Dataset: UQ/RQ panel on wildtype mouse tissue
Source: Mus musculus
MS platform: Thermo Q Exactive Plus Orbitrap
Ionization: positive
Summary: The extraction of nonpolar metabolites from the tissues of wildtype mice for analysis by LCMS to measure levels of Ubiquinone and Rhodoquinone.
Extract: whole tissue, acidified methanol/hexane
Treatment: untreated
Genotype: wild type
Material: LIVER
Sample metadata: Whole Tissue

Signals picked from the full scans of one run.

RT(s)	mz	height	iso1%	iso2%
584	893.457	9.0e4	-	-
584	905.426	8.9e4	-	-
584	967.364	8.3e4	90	-
584	872.441	8.0e4	61	-
584	933.412	7.3e4	-	-
584	765.750	7.1e4	-	-
584	881.457	7.0e4	-	-
584	830.949	6.8e4	-	-
584	861.954	6.3e4	-	-
584	900.927	6.2e4	-	-
584	894.922	5.7e4	137	-
584	940.404	5.7e4	-	-
584	891.914	5.6e4	-	-
584	847.967	5.4e4	-	-
584	848.959	5.3e4	-	-
585	834.942	1.3e5	65	42
585	921.360	1.3e5	74	-
585	780.982	9.8e4	-	-
585	851.939	8.4e4	166	-
585	870.443	7.2e4	84	-
585	894.447	6.4e4	-	-
585	855.980	6.3e4	-	-
585	867.971	6.0e4	-	-
585	825.962	5.9e4	-	-
585	817.461	5.8e4	-	-
585	796.015	5.8e4	-	-
585	866.958	5.8e4	-	-
585	944.469	5.7e4	-	-
585	948.388	5.6e4	-	-
585	857.966	5.5e4	-	-
585	871.925	5.3e4	-	-
585	925.405	5.2e4	-	-
585	623.502	1.9e6	-	-
585	820.442	1.3e6	-	-
585	714.507	6.6e5	-	-
585	823.442	5.1e5	46	-
585	848.461	2.9e5	67	50
585	839.427	2.6e5	107	-
585	847.456	2.4e5	-	-
585	884.435	1.9e5	-	-
